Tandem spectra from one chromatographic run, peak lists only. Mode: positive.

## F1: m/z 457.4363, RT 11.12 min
mz	norm. int.
57.0705	10
74.0970	100
89.0321	4
217.0058	4
303.3096	8
303.3432	9
401.2244	6

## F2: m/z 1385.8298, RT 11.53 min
mz	norm. int.
443.2772	2
444.2801	1
461.2870	15
462.2904	7
479.2976	13
480.3010	6
483.3080	2
501.3183	5
502.3210	3
541.3489	1
581.3801	4
582.3842	4
599.3920	3
600.3953	3
617.4020	1
618.4059	1
657.3959	4
658.4007	4
675.4076	44
676.4109	43
693.4178	100
694.4209	98

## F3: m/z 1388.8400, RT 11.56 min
mz	norm. int.
224.2385	2
461.2874	8
462.2930	10
463.2937	6
479.2999	10
480.3010	8
481.3064	5
501.3179	3
502.3191	5
503.3301	3
582.3793	4
583.3860	2
600.3917	4
658.3982	3
675.4066	20
676.4108	40
677.4149	43
678.4174	17
693.4187	44
694.4219	100
695.4242	100
696.4269	46

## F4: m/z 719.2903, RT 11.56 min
mz	norm. int.
181.0832	7
207.0997	9
239.1256	6
280.0332	6
295.0452	16
296.0533	32
303.3487	6
417.1211	14
418.1233	9
446.1200	13
447.1257	6
475.1595	12
504.1583	13
547.1755	8
573.2336	44
574.2411	100
627.2404	7
632.2700	6
633.2537	13
659.2682	42
660.2784	77
719.2836	48

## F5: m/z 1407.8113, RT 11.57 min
mz	norm. int.
178.8413	1
179.0929	1
479.2970	4
480.3008	2
501.3303	2
502.3203	2
679.3803	1
680.3831	1
697.3901	11
698.3914	10
715.3997	100
716.4031	98

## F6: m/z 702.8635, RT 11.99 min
mz	norm. int.
74.0969	4
87.0448	2
89.0600	2
90.9771	71
95.8756	1
158.9641	58
169.0967	1
216.7736	10
226.9515	100
294.9373	3
303.3328	3
329.7173	2
362.9252	5
437.3888	1

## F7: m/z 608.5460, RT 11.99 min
mz	norm. int.
57.0704	15
64.9779	9
74.0970	100
75.9621	5
90.9771	7
132.9872	6
133.0852	5
159.9979	9
200.9514	8
303.3439	11
328.0805	11
384.1451	7
440.2050	15
496.2662	21
503.6011	6
543.0976	5

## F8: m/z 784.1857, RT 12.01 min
mz	norm. int.
64.0086	5
74.0971	11
272.2510	5
303.3287	7
531.4828	5
658.6274	6
784.1873	100

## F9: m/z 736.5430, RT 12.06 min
mz	norm. int.
57.0706	13
64.9784	1
73.9789	1
74.0970	100
303.3200	2
327.0766	2
383.1404	4
439.2007	6
446.2876	1
495.2656	11
551.3284	4
607.3880	3

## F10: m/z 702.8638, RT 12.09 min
mz	norm. int.
74.0971	5
90.9771	70
95.8988	1
158.9641	62
226.9307	1
226.9514	100
233.0956	1
294.9378	2
303.3268	3
362.9274	5

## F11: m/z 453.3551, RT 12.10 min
mz	norm. int.
87.9695	5
140.9506	5
176.2002	5
303.3336	11
385.1776	18
453.3546	100

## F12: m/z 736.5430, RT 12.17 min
mz	norm. int.
57.0705	13
64.9781	5
74.0970	100
90.9773	4
159.9980	4
439.2018	8
495.2651	14
548.8964	3
551.3237	8
607.3864	5

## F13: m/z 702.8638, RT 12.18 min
mz	norm. int.
74.0972	2
89.0600	1
90.9771	64
158.9641	60
226.9514	100
294.9393	4
303.3370	2
362.9265	5

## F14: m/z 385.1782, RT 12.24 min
mz	norm. int.
64.9776	6
74.0969	11
100.0128	7
177.9913	6
224.2258	8
303.3264	8
306.7542	7
338.7458	8
385.1768	100

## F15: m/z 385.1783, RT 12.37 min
mz	norm. int.
64.0934	5
64.9780	10
74.0967	7
224.2437	7
295.6935	6
385.1768	100

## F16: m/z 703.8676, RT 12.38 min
mz	norm. int.
68.9633	2
90.9771	21
91.9807	2
158.9645	18
159.9668	3
159.9982	100
226.9517	20
227.9547	8
295.9726	20
352.8688	2
448.0609	2

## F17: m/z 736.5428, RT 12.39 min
mz	norm. int.
57.0704	12
74.0970	100
89.8603	5
90.9774	10
110.0828	5
133.9346	6
158.9655	6
159.9985	8
224.2400	10
226.9507	9
437.8905	5
439.2031	7
495.2622	14
551.3339	6

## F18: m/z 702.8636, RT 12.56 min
mz	norm. int.
90.9771	66
158.9641	58
226.9514	100
294.9384	3
303.3327	1
362.9251	5

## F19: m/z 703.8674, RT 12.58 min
mz	norm. int.
90.9771	24
91.9807	2
158.9641	20
159.9981	100
218.2488	7
226.9515	24
227.9547	8
250.1045	2
280.1690	2
295.9731	20
303.3396	2
419.2008	2

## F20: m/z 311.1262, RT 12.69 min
mz	norm. int.
117.1031	4
142.9387	100
175.0344	18
218.2495	14
303.3297	5
311.1254	52

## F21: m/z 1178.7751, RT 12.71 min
mz	norm. int.
90.9771	25
116.9640	1
131.9587	1
158.9643	41
159.9980	2
217.8604	6
217.8867	3
226.9515	100
266.1770	2
294.9393	7
339.3195	2
362.9260	32
430.9143	31
498.8991	7
566.8878	3
585.4903	2

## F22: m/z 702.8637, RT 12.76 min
mz	norm. int.
90.9771	77
158.9642	68
226.9515	100
294.9358	3
303.3091	1
303.3467	1
362.9272	5

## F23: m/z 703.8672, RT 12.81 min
mz	norm. int.
90.9771	24
158.9640	19
159.9672	5
159.9981	100
224.2455	2
224.8912	1
226.9515	25
227.9538	9
236.2480	2
295.9734	21
492.4900	2

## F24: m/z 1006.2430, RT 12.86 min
mz	norm. int.
90.9776	8
158.9640	10
224.2474	5
226.9509	22
335.3276	3
362.9261	6
1006.2438	100

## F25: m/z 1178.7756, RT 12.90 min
mz	norm. int.
87.0114	1
90.9771	26
158.9639	35
159.9980	3
226.9514	100
294.9392	5
303.3203	3
362.9255	28
392.4172	2
430.9132	28
498.8994	6
566.8885	3
731.1248	1
1040.2528	1

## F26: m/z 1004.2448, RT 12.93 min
mz	norm. int.
90.9768	10
158.9638	6
159.9991	4
210.9149	3
216.7940	26
226.9516	6
303.3253	7
782.2007	4
1004.2434	100

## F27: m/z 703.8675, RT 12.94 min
mz	norm. int.
90.9772	29
91.9805	3
125.9929	2
146.9180	2
158.9642	24
159.9675	6
159.9982	100
224.2507	2
226.9516	29
227.9550	12
294.9432	2
295.9727	19
362.9248	2
493.5104	2
579.1797	2

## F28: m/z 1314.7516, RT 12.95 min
mz	norm. int.
90.9772	16
115.8546	1
158.9642	29
159.9972	2
168.8522	1
224.2636	2
226.9515	100
226.9720	1
294.9382	7
362.9261	29
430.9140	34
477.7186	1
498.9033	11
566.8920	8
568.2367	1
634.8658	3
702.8644	2

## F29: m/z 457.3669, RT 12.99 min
mz	norm. int.
74.0970	100
148.0384	10
184.8888	15
184.9803	17
187.8920	9
339.8886	10

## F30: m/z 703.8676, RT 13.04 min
mz	norm. int.
90.9771	27
91.9804	2
158.9643	23
159.9669	6
159.9981	100
226.9515	31
227.9541	11
295.9725	20

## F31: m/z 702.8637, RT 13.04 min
mz	norm. int.
90.9771	70
158.9641	59
226.9514	100
294.9386	3
362.9270	5

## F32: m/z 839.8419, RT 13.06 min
mz	norm. int.
71.0317	2
76.1044	2
90.9771	35
158.9639	24
159.9676	4
159.9981	100
226.9265	3
226.9514	44
227.9551	12
295.9731	33
362.9250	6
363.9281	5
397.0452	2

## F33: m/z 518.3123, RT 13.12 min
mz	norm. int.
57.0705	9
71.0859	4
74.0970	33
75.1001	8
202.9620	90
203.9650	20
216.9579	21
220.9727	100
221.9754	18
236.1321	3
303.3109	4
303.3450	4
315.0896	3
316.0891	4
333.0966	12
334.1025	15
438.6968	3
446.2261	4
510.1312	3

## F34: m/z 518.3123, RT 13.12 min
mz	norm. int.
57.0705	8
64.0164	2
71.0862	5
74.0970	40
123.0057	2
153.1255	1
202.9621	94
220.9727	100
221.7699	1
224.2615	2
235.1309	4
243.9882	3
315.0865	3
333.0975	26
445.2224	6

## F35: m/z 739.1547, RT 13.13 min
mz	norm. int.
51.9103	4
62.9824	5
74.0971	1
198.9647	25
224.9429	2
242.9546	11
303.3205	1
311.0893	15
355.0797	26
467.2051	100

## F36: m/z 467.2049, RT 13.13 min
mz	norm. int.
51.9103	4
51.9134	1
62.9824	32
116.9926	1
126.9439	1
132.9874	1
198.9647	90
217.1411	1
224.9446	3
242.9545	40
309.0747	1
311.0897	47
337.0681	2
355.0795	72
467.2048	100

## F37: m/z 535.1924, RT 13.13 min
mz	norm. int.
51.9104	4
62.9824	12
198.9647	44
224.9439	1
242.9546	21
311.0898	23
337.0690	1
355.0796	38
467.2048	100

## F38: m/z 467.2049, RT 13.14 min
mz	norm. int.
52.0218	6
52.0248	2
62.9824	43
116.9920	2
117.0480	2
117.0569	1
126.9441	1
134.0707	1
198.9647	100
199.9680	20
216.8244	8
224.9441	3
242.9262	2
242.9545	42
243.9576	11
311.0896	29
312.0927	36
312.1338	2
338.0727	2
355.0795	44
356.0827	67
356.1347	1

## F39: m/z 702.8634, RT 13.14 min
mz	norm. int.
90.9771	70
158.9641	59
198.9647	1
226.9514	100
294.9385	3
303.3307	2
355.0780	1
362.9258	5
467.2076	3

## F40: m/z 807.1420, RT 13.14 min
mz	norm. int.
62.9823	2
198.9646	15
242.9548	8
311.0896	11
355.0793	20
467.2048	100
469.6799	1

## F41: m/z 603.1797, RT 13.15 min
mz	norm. int.
52.0222	4
62.9823	14
74.0971	7
95.0856	4
107.0863	3
123.0812	3
151.0752	3
159.9980	46
198.9647	46
199.9676	6
231.0591	2
242.9547	20
243.9570	4
303.3348	6
311.0896	14
312.0934	12
355.0795	22
356.0830	25
414.7703	2
467.2052	19
468.2081	100
503.2141	2

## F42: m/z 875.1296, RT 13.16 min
mz	norm. int.
62.9823	3
87.9969	1
166.9786	1
198.9645	12
226.9517	1
242.9554	8
303.3146	2
311.0898	10
313.0298	1
341.0558	1
341.1056	1
355.0796	19
357.8336	1
467.2047	100
580.0949	1
683.8615	1
685.8344	1
707.4885	2

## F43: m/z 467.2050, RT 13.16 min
mz	norm. int.
62.9823	60
64.9783	6
90.9770	8
129.9874	25
198.9643	39
199.9684	14
200.9601	83
222.2174	6
224.2655	8
242.9543	14
243.9572	7
244.9519	38
311.0903	9
312.0917	13
313.0876	55
355.0786	7
356.0822	17
357.0781	100
405.9796	5

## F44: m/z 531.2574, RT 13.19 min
mz	norm. int.
59.0270	4
90.9771	5
107.0085	1
142.9387	8
158.9641	2
190.9700	1
239.0855	1
285.2786	1
319.2231	1
407.2724	1
411.3080	13
427.3029	1
451.3017	4
531.2572	100

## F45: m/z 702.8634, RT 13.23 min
mz	norm. int.
90.9771	69
158.9641	62
226.9515	100
226.9720	1
226.9786	1
294.9394	2
362.9268	5

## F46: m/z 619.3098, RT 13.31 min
mz	norm. int.
224.8744	7
451.9323	4
499.3624	20
619.3076	100

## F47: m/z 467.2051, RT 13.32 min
mz	norm. int.
62.9823	36
71.9668	5
74.0623	6
116.1322	7
198.9649	80
242.9538	36
290.0655	5
303.3248	12
311.0900	41
339.1258	5
355.0801	73
467.2047	100

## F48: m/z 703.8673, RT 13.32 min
mz	norm. int.
90.9771	35
91.9804	2
109.1251	1
158.9640	22
159.9672	6
159.9982	100
206.0080	2
213.9057	1
224.0419	2
224.2763	2
226.9516	38
227.9553	14
295.9397	2
295.9731	22
362.9270	3
363.9283	2

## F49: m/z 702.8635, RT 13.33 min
mz	norm. int.
90.9771	72
158.9641	66
226.9514	100
294.9392	3
362.9258	5

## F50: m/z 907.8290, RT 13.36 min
mz	norm. int.
90.9771	35
158.9641	34
159.9982	100
224.2492	3
224.2707	3
226.9514	70
227.9555	14
294.9370	3
295.9725	42
362.9261	9
363.9260	5
430.9147	5
431.9460	7
439.2106	3
755.5886	3
804.7538	3
819.6058	3

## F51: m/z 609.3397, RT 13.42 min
mz	norm. int.
74.0967	39
135.0028	100
137.0837	57
157.8779	37
224.2819	55
282.2788	79

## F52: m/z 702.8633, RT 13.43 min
mz	norm. int.
90.9771	69
158.9641	61
218.1874	2
226.9514	100
294.9368	2
362.9266	5

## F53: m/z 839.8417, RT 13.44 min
mz	norm. int.
63.0325	2
90.9771	37
91.9805	3
97.9974	2
158.9640	34
159.9677	8
159.9980	100
218.2569	6
226.9514	60
227.9541	15
266.1486	2
295.9730	35
300.8472	3
303.3307	3
362.9258	7
363.9305	4
376.3071	2

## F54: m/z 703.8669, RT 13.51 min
mz	norm. int.
78.8734	1
90.9771	38
91.9805	4
158.9640	25
159.9670	7
159.9980	100
220.1294	3
220.1531	3
226.9514	32
227.9545	13
295.9394	2
295.9728	21
672.5130	2

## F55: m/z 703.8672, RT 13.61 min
mz	norm. int.
56.0191	1
56.0752	2
90.9771	33
91.9807	3
158.9641	23
159.9677	5
159.9981	100
224.2785	2
226.9515	36
227.9546	15
295.9722	20
298.1486	2

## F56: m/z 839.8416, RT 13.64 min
mz	norm. int.
61.0549	2
90.9772	42
91.9806	3
158.9644	39
159.9672	6
159.9982	100
183.7825	3
224.2571	4
226.9512	70
227.9552	18
295.9734	48
362.9256	10
363.9268	6
430.9135	5
431.9510	3
458.7854	3
491.5521	3
543.5948	4

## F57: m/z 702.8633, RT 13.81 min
mz	norm. int.
90.9771	63
158.9641	57
226.9514	100
294.9379	3
303.3156	1
362.9260	5

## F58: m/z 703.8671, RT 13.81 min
mz	norm. int.
54.9543	2
60.0458	2
90.9771	28
91.9804	3
134.1491	2
158.9642	24
159.9672	5
159.9981	100
226.9513	41
227.9547	14
295.9387	3
295.9725	24
303.3222	5
364.8525	2

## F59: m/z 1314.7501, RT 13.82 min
mz	norm. int.
90.9771	19
127.1314	1
158.9641	33
159.9983	2
167.0606	1
224.2698	2
226.9515	100
294.9386	7
362.9262	37
362.9785	2
430.9136	38
498.9016	14
566.8885	9
572.2522	1
634.8768	4

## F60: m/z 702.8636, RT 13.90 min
mz	norm. int.
90.9771	68
158.9641	62
226.9515	100
294.9385	3
303.3434	2
362.9260	6

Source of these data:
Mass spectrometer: Q Exactive HF
Preparation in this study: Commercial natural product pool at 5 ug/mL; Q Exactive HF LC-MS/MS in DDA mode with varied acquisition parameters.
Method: DDA, isotope exclusion off
Material: commercial natural products pool
Dose: 5 ug/mL
Title: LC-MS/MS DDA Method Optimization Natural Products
